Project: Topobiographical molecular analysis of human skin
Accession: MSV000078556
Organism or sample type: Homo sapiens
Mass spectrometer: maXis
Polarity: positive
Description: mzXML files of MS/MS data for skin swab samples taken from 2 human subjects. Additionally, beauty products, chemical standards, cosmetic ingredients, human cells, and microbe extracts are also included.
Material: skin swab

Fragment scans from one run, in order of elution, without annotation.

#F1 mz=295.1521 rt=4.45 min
strong (>30%): 211.0753
medium (5-30%): 105.0340 153.0687 212.0778 261.1927 277.1548 277.2135
weak (<5%): 189.7761 209.1048 210.1181 223.1326 233.1102 257.2445 293.1727

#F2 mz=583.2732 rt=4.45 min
strong (>30%): 102.0669 117.0903 124.0813 133.0868 146.0924 155.1012 166.0902 177.1103 199.1242 221.1405 243.1544 254.1391 265.1635
medium (5-30%): 188.1012

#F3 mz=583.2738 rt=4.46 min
strong (>30%): 111.0715 124.0858 133.0860 155.1021 177.1130 188.1062 199.1250 265.1669 365.1330 549.3185 580.3652 581.3110 581.3304 581.3666

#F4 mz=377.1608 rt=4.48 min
strong (>30%): 99.0805 123.0801 141.0701 183.0926 225.0522 250.2340 275.1294 309.1378 317.1164 341.2049 359.1611 363.1448 374.6540 375.2050

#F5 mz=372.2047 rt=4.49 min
strong (>30%): 211.0784 295.1312
medium (5-30%): 105.0325 125.0977 131.0514 131.0850 199.0715 212.0839 219.0774 237.0897 253.0853 296.1354 335.2197 355.1509

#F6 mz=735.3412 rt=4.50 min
strong (>30%): 97.0647 107.0436 133.0849 157.1010 165.0923 177.1137 265.1691 274.1673 342.6865 539.2967 578.3693 583.5641 621.3156 709.1667

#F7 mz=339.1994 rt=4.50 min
strong (>30%): 337.1037
medium (5-30%): 137.0574 149.0579 150.0939 165.1715 171.1138 177.0552 181.1340 195.1044 282.1284 303.2271 304.1958 334.6845 337.1964

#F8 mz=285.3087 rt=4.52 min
strong (>30%): 240.2315
medium (5-30%): 149.1331 241.2352
weak (<5%): 95.0146 137.0238 153.1293 191.1050 203.0768 226.1930 233.1941 241.2767 242.2092 263.0982 275.0700

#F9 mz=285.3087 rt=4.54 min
strong (>30%): 240.2326
medium (5-30%): 241.2351
weak (<5%): 94.9720 106.0852 107.0889 109.0992 111.0463 113.0567 181.0538 245.0591 254.0984 267.1879 274.1328 283.1847

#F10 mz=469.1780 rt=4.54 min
strong (>30%): 170.0880 185.1294 188.0980 225.1447 227.1260 233.0710 239.2335 260.1461 261.1065 302.2239 326.1161 466.2438 467.2559 467.2844

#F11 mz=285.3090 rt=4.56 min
strong (>30%): 240.2303
medium (5-30%): 105.0699 106.0872 111.1197 113.0604 118.9791 178.0964 191.1012 200.1327 205.1190 209.1105 209.1335 218.1405 241.2348

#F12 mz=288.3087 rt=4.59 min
strong (>30%): 105.0312 106.0852 109.1030 147.0790 165.1303 179.0743 199.0287 226.1124 241.2324 242.2455 254.2477 269.1843 272.2577 286.2966

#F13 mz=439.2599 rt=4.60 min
strong (>30%): 96.9958 97.0644 113.0731 198.9418 221.0497 227.1728 283.1381 304.1662 313.2098 361.1949 401.2539 433.1989 436.2762 437.2978

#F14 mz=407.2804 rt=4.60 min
strong (>30%): 93.0463 121.0378 123.0515 127.1116 139.0502 147.1200 382.1703 405.1845 405.2620
medium (5-30%): 98.0620 122.0347 123.0846 125.0111 207.1487

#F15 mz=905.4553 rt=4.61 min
strong (>30%): 129.0708 131.0879 143.0858 151.0721 174.1046 247.1020 295.1515 401.2519 473.1981 544.2371 590.3027 600.9680 723.8605 782.4394

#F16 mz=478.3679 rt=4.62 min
strong (>30%): 316.2829
medium (5-30%): 151.1078 155.1113 205.0963 211.1318 220.2256 261.1057 266.0800 280.2593 289.2256 317.2878 442.2375 460.3263 475.2679

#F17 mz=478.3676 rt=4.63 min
strong (>30%): 316.2844
medium (5-30%): 96.0895 223.1042 250.2437 255.1488 261.1049 267.1565 272.1467 289.1115 317.2859 355.0975 444.2429 461.3362 462.3274

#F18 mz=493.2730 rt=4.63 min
strong (>30%): 109.0650 191.1096 221.0734 221.1089 265.2021 274.1675 278.1488 319.1598 321.1235 401.2170 473.2701 490.1866 491.2449 491.2947

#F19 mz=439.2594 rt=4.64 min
strong (>30%): 135.0782 137.0588 151.1162 181.0834 197.1176 212.1809 239.1477 251.1298 333.2061 339.2176 387.2659 418.2389 436.2801 437.2846

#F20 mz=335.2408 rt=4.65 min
strong (>30%): 100.0806 105.0394 135.0852 149.0576 150.0611 171.1348 174.1363 231.0905 298.2881 311.1234 316.2884 317.1986 333.1607 333.2112

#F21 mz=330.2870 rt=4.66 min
strong (>30%): 149.0597
medium (5-30%): 105.0328 139.9979 151.0943 168.1181 171.1028 201.1493 209.1194 213.1146 269.0724 277.2177 295.1944 295.2281 328.2635

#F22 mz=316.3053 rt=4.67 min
strong (>30%): 149.0599 280.2641
medium (5-30%): 105.0334 150.0631 151.0642 195.0949 214.2169 223.1327 229.0850 229.1060 250.2511 278.2450 281.2664 298.2718

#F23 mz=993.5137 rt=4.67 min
strong (>30%): 113.0753 119.0834 120.0878 151.1211 155.0870 222.0915 235.1521 320.1907 360.1357 413.1920 473.1923 543.2473 689.3054 802.4372

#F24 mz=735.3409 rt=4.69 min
strong (>30%): 114.0754 133.0649 136.0751 153.0926 179.0691 259.1053 422.1924 423.2413 483.9517 553.3527 636.9099 657.2762 691.3012 701.3691

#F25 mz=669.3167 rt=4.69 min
strong (>30%): 141.0692 169.1000 204.1381 221.1369 266.0901 316.2867 369.1620 370.2037 412.6629 529.2513 556.3687 615.3599 631.1777 635.3204

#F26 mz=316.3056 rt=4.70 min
strong (>30%): 280.2639
medium (5-30%): 250.2533 281.2672 298.2744
weak (<5%): 109.1015 149.0600 197.1899 214.2162 251.2558 262.2546 263.2390 278.2487 282.2699 299.2776

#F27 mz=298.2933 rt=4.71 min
strong (>30%): 280.2633
medium (5-30%): 139.1099 198.1917 239.2411 250.2521 251.2628 257.2483 258.2506 268.2678 279.2555 281.2650
weak (<5%): 137.1356 247.1741 275.2631

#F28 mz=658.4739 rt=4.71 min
strong (>30%): 280.2634 316.2840 317.2886
medium (5-30%): 122.0896 209.1164 250.2549 278.2499 281.2643 298.2748 316.1443 340.2070 365.1322 520.2544 637.5471

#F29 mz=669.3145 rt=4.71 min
strong (>30%): 105.0690 141.0715 169.1002 280.2634 288.2461 316.2858 317.2909 365.1408 418.0356 429.2521 586.8592 667.3624
medium (5-30%): 198.1126 260.2586

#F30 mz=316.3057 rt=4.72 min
strong (>30%): 280.2636
medium (5-30%): 149.0596 197.1895 250.2528 281.2663 298.2733
weak (<5%): 105.0344 150.0639 214.2166 251.2558 263.2410 278.2458 282.2677 299.2773
